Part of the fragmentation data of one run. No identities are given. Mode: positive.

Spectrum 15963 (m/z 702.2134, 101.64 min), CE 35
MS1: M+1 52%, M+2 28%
mass  Relative intensity
545.453  206
615.722  248
641.610  343
642.779  352
643.547  767
644.747  315
645.685  513
659.485  254
685.592  999
686.634  721

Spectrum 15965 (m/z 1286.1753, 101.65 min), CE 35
mass  Relative intensity
454.323  703
597.942  682
604.514  472
751.066  749
775.938  626
816.856  999
953.176  605
1016.938  601
1169.090  632
1214.807  475

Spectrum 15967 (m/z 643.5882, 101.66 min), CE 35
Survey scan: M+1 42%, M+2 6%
mass  Relative intensity
347.235  300
407.361  410
416.442  287
557.403  333
582.501  471
600.522  400
608.584  561
626.016  550
626.640  999
627.415  309

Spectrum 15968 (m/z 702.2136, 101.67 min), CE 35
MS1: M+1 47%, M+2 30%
mass  Relative intensity
615.568  241
629.535  144
641.401  193
642.952  145
643.591  555
645.531  574
646.615  178
657.410  182
685.569  999
686.502  571

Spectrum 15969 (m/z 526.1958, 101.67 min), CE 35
mass  Relative intensity
327.211  500
351.160  231
391.358  210
407.403  155
467.273  257
479.421  160
489.372  214
507.503  999
508.693  905
509.390  398

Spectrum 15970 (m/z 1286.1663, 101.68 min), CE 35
mass  Relative intensity
547.341  654
615.336  303
768.729  244
826.673  284
878.380  243
956.984  421
972.829  381
1020.568  999
1023.181  380
1268.509  362

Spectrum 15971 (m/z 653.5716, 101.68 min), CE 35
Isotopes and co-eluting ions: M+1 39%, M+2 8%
mass  Relative intensity
187.054  247
201.020  278
355.008  177
373.287  224
383.259  999
384.312  456
389.181  176
401.195  395
636.456  606
637.704  172

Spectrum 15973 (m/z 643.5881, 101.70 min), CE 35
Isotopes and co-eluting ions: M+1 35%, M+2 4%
mass  Relative intensity
367.312  153
513.373  148
527.355  279
555.440  155
579.477  131
581.536  131
583.460  194
585.668  464
599.364  202
625.444  999

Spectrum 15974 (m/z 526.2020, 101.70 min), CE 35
mass  Relative intensity
295.314  180
327.258  235
437.507  142
450.004  141
465.365  166
466.415  208
489.188  153
507.404  418
508.439  999
509.399  734

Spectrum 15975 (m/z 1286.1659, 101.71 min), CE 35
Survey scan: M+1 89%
mass  Relative intensity
570.256  467
621.035  675
896.872  999
903.273  615
1040.874  728
1065.314  723
1151.965  643
1225.782  585
1245.196  551
1269.975  939

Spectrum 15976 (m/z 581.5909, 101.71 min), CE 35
mass  Relative intensity
265.235  114
335.232  156
377.272  122
451.280  131
493.330  241
507.248  270
521.403  459
523.070  195
563.413  999
564.564  197

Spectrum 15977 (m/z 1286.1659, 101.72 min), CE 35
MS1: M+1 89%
mass  Relative intensity
509.578  295
731.498  311
912.593  568
1005.535  402
1107.772  431
1211.534  999
1227.836  686
1259.130  402
1267.849  509
1269.367  388

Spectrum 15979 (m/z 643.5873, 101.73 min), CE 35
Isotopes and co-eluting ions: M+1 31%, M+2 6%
mass  Relative intensity
325.292  97
335.335  108
381.285  103
459.280  83
555.473  159
567.638  97
585.611  274
599.484  130
611.477  126
625.483  999

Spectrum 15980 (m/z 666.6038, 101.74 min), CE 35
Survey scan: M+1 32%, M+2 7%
mass  Relative intensity
311.206  588
312.260  187
389.254  157
579.367  173
593.427  107
607.447  204
609.280  149
625.439  999
642.974  157
649.441  525

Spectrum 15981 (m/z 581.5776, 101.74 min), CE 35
mass  Relative intensity
349.323  317
393.250  296
409.424  210
419.237  226
493.270  343
506.865  213
507.520  226
519.511  302
521.408  913
563.414  999

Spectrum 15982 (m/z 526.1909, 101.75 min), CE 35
mass  Relative intensity
327.214  545
437.437  308
465.383  577
466.262  287
467.417  479
489.598  309
494.283  269
507.410  999
508.452  914
509.408  562

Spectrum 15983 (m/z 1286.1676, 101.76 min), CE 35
mass  Relative intensity
487.138  626
573.272  619
593.370  484
649.492  409
693.406  520
841.447  441
883.912  391
977.393  508
1254.304  619
1267.889  999

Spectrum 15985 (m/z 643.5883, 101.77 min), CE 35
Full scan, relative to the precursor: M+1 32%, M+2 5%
mass  Relative intensity
251.142  168
473.652  111
543.325  198
555.457  424
569.357  112
581.426  212
585.606  399
599.569  202
615.543  123
625.462  999

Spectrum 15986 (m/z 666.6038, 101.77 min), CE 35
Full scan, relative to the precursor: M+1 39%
mass  Relative intensity
535.254  130
565.627  122
579.454  129
593.395  119
607.508  162
624.783  124
625.588  999
642.310  229
643.204  248
649.521  535

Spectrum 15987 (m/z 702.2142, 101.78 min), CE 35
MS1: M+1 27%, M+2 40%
mass  Relative intensity
531.416  174
571.497  153
613.497  395
627.377  220
639.631  161
641.617  455
643.539  501
644.557  247
683.538  999
684.699  469

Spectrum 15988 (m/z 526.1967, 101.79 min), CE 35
mass  Relative intensity
327.233  532
351.307  130
465.402  129
467.278  126
477.331  181
490.723  191
494.404  114
507.326  751
508.536  999
509.317  472

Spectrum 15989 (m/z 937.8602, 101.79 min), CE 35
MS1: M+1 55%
mass  Relative intensity
417.144  999
429.325  78
431.259  278
471.120  72
561.768  67
669.721  85
685.711  107
803.657  101
880.468  90
922.570  76

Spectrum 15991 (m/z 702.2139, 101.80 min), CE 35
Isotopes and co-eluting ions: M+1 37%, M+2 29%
mass  Relative intensity
445.513  117
513.526  147
545.335  115
613.566  218
614.560  116
641.552  398
643.446  369
657.547  150
683.498  999
684.588  340

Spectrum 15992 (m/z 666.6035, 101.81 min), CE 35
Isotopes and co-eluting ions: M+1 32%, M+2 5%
mass  Relative intensity
393.249  81
435.315  94
507.339  102
551.240  86
593.428  133
607.498  174
625.431  999
642.445  219
643.254  102
649.347  400

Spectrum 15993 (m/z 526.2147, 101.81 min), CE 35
mass  Relative intensity
296.102  133
327.185  455
468.553  126
477.188  183
478.997  137
489.481  177
494.472  166
507.429  676
508.491  999
509.367  682

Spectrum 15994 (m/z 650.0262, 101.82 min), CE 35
mass  Relative intensity
505.428  131
519.528  141
561.552  169
575.394  168
587.644  183
589.416  526
591.539  270
593.322  322
631.445  999
632.654  563

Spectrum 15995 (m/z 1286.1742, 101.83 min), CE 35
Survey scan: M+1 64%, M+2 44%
mass  Relative intensity
449.453  999
633.821  693
659.548  805
773.469  650
846.780  848
849.521  532
911.864  680
937.814  741
999.719  505
1199.559  529

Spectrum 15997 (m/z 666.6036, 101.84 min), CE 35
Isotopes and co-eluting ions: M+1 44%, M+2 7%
mass  Relative intensity
364.349  111
395.001  151
480.443  104
578.193  160
579.645  113
592.385  254
606.323  111
610.266  119
619.913  164
648.447  999

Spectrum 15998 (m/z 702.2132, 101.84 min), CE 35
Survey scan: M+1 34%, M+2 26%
mass  Relative intensity
599.648  176
613.692  308
639.531  298
641.505  254
642.579  148
643.415  304
644.593  174
666.575  144
683.539  999
684.596  417

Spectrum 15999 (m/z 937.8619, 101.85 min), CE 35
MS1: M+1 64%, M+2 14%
mass  Relative intensity
336.168  170
345.093  159
416.739  312
417.354  696
431.101  999
434.867  346
449.453  155
458.444  207
487.399  295
668.737  261

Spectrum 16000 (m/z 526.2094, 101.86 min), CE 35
mass  Relative intensity
327.096  396
335.247  198
353.321  259
437.311  164
440.192  171
464.212  172
476.669  194
495.312  380
507.437  999
509.381  750

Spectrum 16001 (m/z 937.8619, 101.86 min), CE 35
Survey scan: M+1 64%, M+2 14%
mass  Relative intensity
417.060  999
418.271  652
432.141  586
433.191  97
433.924  93
436.063  134
450.045  148
459.334  174
782.270  91
920.729  95

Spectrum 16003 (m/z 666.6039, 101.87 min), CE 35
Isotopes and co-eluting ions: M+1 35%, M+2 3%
mass  Relative intensity
311.385  999
320.230  69
413.164  84
492.244  71
592.395  130
608.320  110
620.450  85
635.623  78
648.398  777
649.744  103

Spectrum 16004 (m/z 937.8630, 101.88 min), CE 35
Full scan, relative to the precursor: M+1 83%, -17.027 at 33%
mass  Relative intensity
317.006  107
417.143  999
431.062  574
433.432  104
435.086  271
449.087  80
472.002  174
669.064  96
685.522  342
894.991  84

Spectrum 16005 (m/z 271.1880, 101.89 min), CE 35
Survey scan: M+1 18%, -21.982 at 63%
mass  Relative intensity
157.020  207
158.147  531
192.906  143
197.212  314
205.252  173
214.099  267
228.038  318
243.070  162
253.130  999
256.139  252

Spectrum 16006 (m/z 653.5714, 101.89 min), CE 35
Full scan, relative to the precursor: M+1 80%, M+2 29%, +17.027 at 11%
mass  Relative intensity
201.119  282
215.138  186
218.967  225
324.384  468
369.246  181
383.380  999
384.403  498
401.160  297
402.222  286
636.452  660

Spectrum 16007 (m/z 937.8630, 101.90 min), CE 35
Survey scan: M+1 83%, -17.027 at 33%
mass  Relative intensity
417.172  632
418.052  917
431.188  999
432.167  817
433.144  868
435.743  430
459.150  261
686.641  468
902.665  314
920.614  255

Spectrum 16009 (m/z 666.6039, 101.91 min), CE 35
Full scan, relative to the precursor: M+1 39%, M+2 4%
mass  Relative intensity
356.325  137
404.365  147
424.423  221
554.403  244
564.805  148
578.309  156
592.541  194
606.279  233
648.434  999
649.414  231

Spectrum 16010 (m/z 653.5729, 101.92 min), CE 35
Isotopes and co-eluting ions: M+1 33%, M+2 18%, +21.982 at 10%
mass  Relative intensity
201.114  209
215.011  119
219.106  134
369.197  128
373.265  127
383.290  999
401.309  308
593.431  148
634.683  230
635.503  419

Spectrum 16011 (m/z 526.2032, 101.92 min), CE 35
mass  Relative intensity
327.247  591
437.218  366
465.442  311
467.256  278
468.568  245
479.318  267
494.254  231
507.484  999
508.430  669
509.282  983

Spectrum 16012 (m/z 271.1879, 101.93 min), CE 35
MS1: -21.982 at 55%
mass  Relative intensity
169.063  157
174.978  156
209.044  165
211.261  246
214.141  157
215.240  273
225.023  161
227.235  134
253.105  999
271.188  193

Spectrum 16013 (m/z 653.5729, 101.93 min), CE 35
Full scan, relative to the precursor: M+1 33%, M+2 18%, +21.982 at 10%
mass  Relative intensity
201.002  325
351.067  141
355.234  287
383.272  999
384.363  529
389.369  209
401.200  402
402.368  316
594.660  160
636.669  484

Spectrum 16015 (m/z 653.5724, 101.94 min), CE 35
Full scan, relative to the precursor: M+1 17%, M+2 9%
mass  Relative intensity
201.038  158
215.085  160
219.010  145
355.268  220
369.111  257
383.447  999
389.291  159
401.231  353
593.385  142
635.252  479

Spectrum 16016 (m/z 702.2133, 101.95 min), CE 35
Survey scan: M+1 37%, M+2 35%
mass  Relative intensity
503.257  132
614.621  122
615.659  199
640.557  131
643.528  176
644.527  120
645.578  301
667.448  120
684.584  344
685.459  999

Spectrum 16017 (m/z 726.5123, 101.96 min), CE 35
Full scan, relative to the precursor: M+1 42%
mass  Relative intensity
293.283  270
379.317  389
400.335  308
411.094  312
423.404  314
638.518  382
666.555  452
695.201  999
708.482  885
710.486  295

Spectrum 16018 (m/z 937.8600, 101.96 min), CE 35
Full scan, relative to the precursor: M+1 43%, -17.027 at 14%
mass  Relative intensity
417.243  579
418.250  999
431.136  527
432.140  350
433.293  176
436.318  183
455.528  118
686.574  193
810.943  138
920.765  251

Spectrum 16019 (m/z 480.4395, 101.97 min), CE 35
mass  Relative intensity
197.232  72
291.312  102
393.161  92
420.073  195
422.281  135
423.259  85
424.140  104
434.256  131
462.404  999
463.248  212

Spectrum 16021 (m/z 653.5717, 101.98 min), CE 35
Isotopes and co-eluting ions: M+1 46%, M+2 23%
mass  Relative intensity
201.037  283
229.167  128
373.140  140
383.341  999
389.280  124
401.257  357
407.122  121
593.495  151
634.752  194
635.520  256

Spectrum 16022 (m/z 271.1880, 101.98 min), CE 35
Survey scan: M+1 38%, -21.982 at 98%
mass  Relative intensity
87.940  78
107.088  115
151.033  114
160.994  94
171.102  220
210.999  99
215.210  157
235.222  173
253.038  999
254.972  78

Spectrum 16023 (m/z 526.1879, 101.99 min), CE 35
mass  Relative intensity
327.246  275
407.162  121
408.851  128
463.241  260
465.301  122
468.271  305
490.398  196
507.416  999
508.300  704
509.327  699

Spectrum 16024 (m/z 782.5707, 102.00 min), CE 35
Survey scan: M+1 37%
mass  Relative intensity
448.438  230
474.544  276
502.167  210
537.302  235
635.557  231
655.391  281
675.186  301
708.499  214
732.212  189
764.708  999

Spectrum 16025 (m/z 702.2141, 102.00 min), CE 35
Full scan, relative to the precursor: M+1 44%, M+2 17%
mass  Relative intensity
503.016  117
588.609  115
615.503  195
641.555  159
642.653  230
643.545  339
644.568  251
645.589  441
684.645  946
685.407  999

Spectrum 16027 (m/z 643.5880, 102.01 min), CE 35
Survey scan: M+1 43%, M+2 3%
mass  Relative intensity
412.336  72
451.079  70
498.185  77
582.305  85
585.244  194
586.641  96
599.742  85
600.557  95
626.508  999
627.661  207

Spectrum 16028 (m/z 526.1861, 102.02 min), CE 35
mass  Relative intensity
327.155  407
407.013  322
459.177  296
465.344  529
466.365  267
467.358  410
494.323  312
507.426  999
508.263  898
509.222  516

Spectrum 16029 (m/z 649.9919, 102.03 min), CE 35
mass  Relative intensity
445.271  129
461.475  141
537.390  193
575.355  203
587.562  142
589.475  574
591.363  278
593.482  528
631.527  999
632.486  394

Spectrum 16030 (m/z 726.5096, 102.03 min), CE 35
mass  Relative intensity
510.340  434
625.530  411
636.654  565
647.469  521
663.154  541
665.734  423
668.450  709
676.485  438
707.766  999
708.773  956

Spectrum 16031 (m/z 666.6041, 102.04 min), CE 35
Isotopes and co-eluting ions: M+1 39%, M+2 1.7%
mass  Relative intensity
311.221  210
338.713  241
369.399  185
438.245  270
608.379  239
625.868  554
626.645  999
642.739  326
643.570  419
650.505  941

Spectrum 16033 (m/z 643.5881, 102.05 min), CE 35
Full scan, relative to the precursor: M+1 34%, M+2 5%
mass  Relative intensity
391.202  121
421.376  121
540.630  163
556.837  143
582.677  184
586.433  416
600.556  125
612.884  117
626.511  999
627.615  468

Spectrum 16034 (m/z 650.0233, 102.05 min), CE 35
mass  Relative intensity
477.485  143
519.384  127
545.494  121
561.494  191
575.300  373
589.529  468
591.462  196
593.437  686
631.497  999
632.775  341

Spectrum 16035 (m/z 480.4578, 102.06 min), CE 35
mass  Relative intensity
308.379  313
311.201  238
392.234  426
393.376  354
406.049  244
420.203  658
422.225  534
423.149  367
462.297  999
463.189  366

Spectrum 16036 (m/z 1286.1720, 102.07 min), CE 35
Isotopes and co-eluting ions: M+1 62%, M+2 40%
mass  Relative intensity
584.379  247
610.378  345
780.768  304
942.401  301
980.028  612
1008.273  288
1094.689  471
1213.135  598
1240.665  331
1243.139  999

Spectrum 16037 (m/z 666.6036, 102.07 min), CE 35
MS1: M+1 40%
mass  Relative intensity
281.220  125
311.359  391
437.498  121
492.339  154
505.271  162
608.725  146
625.390  277
626.369  999
643.797  244
650.414  741

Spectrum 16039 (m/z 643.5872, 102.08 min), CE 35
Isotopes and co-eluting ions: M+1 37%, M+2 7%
mass  Relative intensity
544.546  216
585.668  283
586.461  517
598.517  275
600.582  244
608.641  259
609.459  199
626.557  999
627.497  285
628.294  236

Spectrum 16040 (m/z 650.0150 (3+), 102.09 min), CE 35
mass  Relative intensity
537.370  182
561.422  198
575.584  169
587.437  180
589.509  323
591.330  218
592.072  149
593.373  908
631.456  999
632.537  296

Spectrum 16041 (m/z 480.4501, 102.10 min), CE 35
mass  Relative intensity
393.336  167
418.135  204
419.309  302
420.335  297
422.302  215
423.377  187
435.293  170
461.763  246
462.503  999
463.419  208

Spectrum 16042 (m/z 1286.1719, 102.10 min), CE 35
mass  Relative intensity
446.128  205
650.439  273
715.499  263
716.632  418
734.557  162
928.719  999
973.713  496
1173.138  162
1267.795  184
1269.573  607

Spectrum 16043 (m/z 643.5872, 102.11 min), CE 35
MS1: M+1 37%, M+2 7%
mass  Relative intensity
487.572  98
543.524  106
545.286  130
557.438  321
583.585  171
585.491  248
587.528  524
599.426  269
601.573  150
627.563  999

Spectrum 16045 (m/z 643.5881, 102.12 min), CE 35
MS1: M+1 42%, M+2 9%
mass  Relative intensity
495.540  133
529.371  101
541.677  105
555.599  480
581.673  153
583.426  204
585.619  539
599.560  294
607.442  114
625.521  999

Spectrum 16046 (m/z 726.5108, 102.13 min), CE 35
mass  Relative intensity
225.206  185
466.356  229
508.367  271
522.290  207
668.381  209
682.532  469
690.701  448
695.380  504
708.576  999
709.559  391

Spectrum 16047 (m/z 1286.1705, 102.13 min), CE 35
mass  Relative intensity
435.400  551
834.405  751
1033.777  434
1128.499  999
1167.980  441
1172.858  800
1227.068  671
1241.102  452
1244.353  726
1245.729  436

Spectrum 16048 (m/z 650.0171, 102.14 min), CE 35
mass  Relative intensity
463.372  102
517.540  128
537.358  185
561.411  127
575.411  208
589.468  382
591.347  167
593.297  999
631.489  910
632.681  183

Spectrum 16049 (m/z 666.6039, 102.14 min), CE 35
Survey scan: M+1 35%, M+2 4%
mass  Relative intensity
311.241  301
312.366  178
453.263  133
581.067  235
608.357  133
626.219  999
626.847  166
632.917  197
643.752  196
650.492  690

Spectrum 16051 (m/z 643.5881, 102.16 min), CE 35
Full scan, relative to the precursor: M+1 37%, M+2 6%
mass  Relative intensity
335.397  215
399.112  152
453.292  142
555.375  736
581.654  140
583.227  170
585.384  598
599.751  234
615.648  170
625.466  999

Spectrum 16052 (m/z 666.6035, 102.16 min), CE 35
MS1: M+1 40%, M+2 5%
mass  Relative intensity
312.385  294
535.429  177
579.375  181
593.280  163
607.379  365
609.526  157
625.415  999
635.376  136
642.492  255
649.474  789

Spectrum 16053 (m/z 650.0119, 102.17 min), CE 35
mass  Relative intensity
519.433  123
537.292  132
561.529  96
575.352  167
589.468  311
591.507  128
593.256  999
594.404  94
631.494  857
632.692  292

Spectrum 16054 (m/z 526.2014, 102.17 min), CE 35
mass  Relative intensity
293.161  327
308.888  328
327.272  236
354.007  195
465.810  448
484.576  237
494.893  269
507.426  999
508.461  726
509.257  461

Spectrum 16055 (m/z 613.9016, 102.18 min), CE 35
mass  Relative intensity
323.275  227
439.458  244
441.216  392
465.275  198
495.418  252
539.357  228
553.523  420
555.427  512
569.498  216
595.413  999

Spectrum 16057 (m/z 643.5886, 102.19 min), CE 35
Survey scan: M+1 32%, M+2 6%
mass  Relative intensity
335.382  129
527.225  137
541.242  163
555.425  458
583.599  312
585.509  687
597.598  310
599.125  170
599.743  217
625.472  999

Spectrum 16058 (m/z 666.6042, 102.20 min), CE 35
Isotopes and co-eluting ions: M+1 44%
mass  Relative intensity
311.306  620
479.280  125
519.236  130
535.128  131
593.434  213
607.478  281
625.482  999
643.006  154
648.975  149
649.586  420

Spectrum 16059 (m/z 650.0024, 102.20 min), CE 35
mass  Relative intensity
491.299  108
533.274  108
537.243  134
561.356  162
575.477  248
589.456  380
591.377  118
593.323  947
631.476  999
632.661  233

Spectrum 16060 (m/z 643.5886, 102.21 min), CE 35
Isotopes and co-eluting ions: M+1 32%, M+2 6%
mass  Relative intensity
485.367  77
543.568  168
545.529  147
557.368  389
583.529  200
585.459  274
587.530  534
599.586  80
601.337  193
627.515  999

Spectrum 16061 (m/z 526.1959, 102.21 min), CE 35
mass  Relative intensity
279.163  178
324.176  207
327.078  427
350.115  176
466.358  489
467.403  351
494.405  606
507.533  427
508.383  491
509.371  999

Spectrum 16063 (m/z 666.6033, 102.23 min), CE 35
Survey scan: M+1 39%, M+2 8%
mass  Relative intensity
311.278  821
373.247  127
379.353  124
579.389  191
593.232  200
607.599  373
625.571  817
642.563  366
643.349  166
649.425  999

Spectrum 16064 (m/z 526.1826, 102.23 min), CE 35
mass  Relative intensity
267.035  203
437.448  320
466.428  306
467.396  356
489.728  226
490.438  326
494.358  563
507.291  993
508.384  999
509.255  459

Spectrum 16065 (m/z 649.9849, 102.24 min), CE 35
mass  Relative intensity
537.357  148
561.347  160
575.307  176
589.486  279
591.427  262
592.662  95
593.305  918
594.458  151
631.459  999
632.561  156

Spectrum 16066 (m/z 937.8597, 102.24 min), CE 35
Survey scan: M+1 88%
mass  Relative intensity
415.445  72
417.114  999
431.173  511
435.153  86
448.982  59
632.663  51
669.202  67
685.601  264
897.450  68
919.532  141

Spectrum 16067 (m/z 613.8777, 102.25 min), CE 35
mass  Relative intensity
369.448  197
393.338  181
421.101  199
441.162  197
525.217  278
539.508  230
553.372  344
555.458  378
595.457  999
596.674  192

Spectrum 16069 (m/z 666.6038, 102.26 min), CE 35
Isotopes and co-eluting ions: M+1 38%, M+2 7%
mass  Relative intensity
311.332  934
336.367  86
578.463  116
595.484  111
606.594  95
609.451  167
610.339  217
617.372  101
620.596  122
648.545  999

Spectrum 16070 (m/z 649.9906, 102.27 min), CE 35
mass  Relative intensity
537.295  139
559.144  92
561.451  150
575.469  191
587.373  134
589.542  235
591.441  129
593.326  999
631.454  738
632.576  213

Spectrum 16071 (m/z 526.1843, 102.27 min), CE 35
mass  Relative intensity
327.257  519
351.293  300
464.195  286
465.414  399
466.387  378
477.127  244
494.354  958
507.568  999
508.435  935
509.358  562

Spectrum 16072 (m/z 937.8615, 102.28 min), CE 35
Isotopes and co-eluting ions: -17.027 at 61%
mass  Relative intensity
417.059  999
429.094  105
431.234  545
435.059  105
447.156  105
457.735  155
669.245  96
685.258  237
685.907  101
919.638  181

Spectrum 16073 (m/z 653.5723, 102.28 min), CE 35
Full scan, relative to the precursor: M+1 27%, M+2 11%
mass  Relative intensity
201.040  329
215.017  217
355.199  287
373.782  224
383.299  999
384.348  772
389.395  183
401.177  479
402.180  374
636.602  405

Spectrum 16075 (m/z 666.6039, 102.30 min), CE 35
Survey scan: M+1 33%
mass  Relative intensity
311.304  999
534.594  170
536.236  173
592.355  146
608.531  218
610.370  390
622.126  139
648.151  388
648.761  666
649.708  149

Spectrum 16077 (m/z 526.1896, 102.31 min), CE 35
mass  Relative intensity
327.391  235
354.048  222
393.262  281
465.516  322
466.259  242
467.295  297
494.500  178
507.418  999
508.539  536
509.380  522

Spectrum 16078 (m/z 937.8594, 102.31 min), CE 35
mass  Relative intensity
417.291  999
431.161  667
433.243  212
435.290  393
449.223  157
458.203  172
685.709  256
709.479  155
733.220  210
921.136  200

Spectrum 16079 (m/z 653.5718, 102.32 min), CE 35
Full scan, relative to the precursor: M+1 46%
mass  Relative intensity
201.062  197
355.280  190
369.198  157
383.301  999
384.313  618
389.463  168
401.311  405
402.353  254
635.934  212
636.701  393

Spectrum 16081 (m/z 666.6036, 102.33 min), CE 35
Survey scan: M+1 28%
mass  Relative intensity
311.324  999
420.253  96
549.844  120
554.375  129
578.711  87
592.721  104
606.537  180
610.146  209
647.668  307
648.665  959

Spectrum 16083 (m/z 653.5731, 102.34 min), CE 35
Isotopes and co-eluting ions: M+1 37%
mass  Relative intensity
201.058  179
341.397  129
355.389  193
369.318  198
373.258  169
383.381  999
401.266  233
593.307  173
634.769  171
635.491  321

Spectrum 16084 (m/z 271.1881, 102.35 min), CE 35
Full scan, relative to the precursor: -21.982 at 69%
mass  Relative intensity
113.081  218
133.126  96
147.011  110
191.053  81
213.140  78
225.067  208
229.039  98
234.946  179
253.175  999
254.300  287

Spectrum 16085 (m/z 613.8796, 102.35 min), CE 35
mass  Relative intensity
323.219  169
365.184  169
381.299  174
441.361  188
453.306  180
525.292  249
539.301  217
553.168  266
555.442  233
595.364  999

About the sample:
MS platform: LTQ-FT (Thermo Fisher Scientific)
This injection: blank injection
Data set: LC-MS analysis of parsley
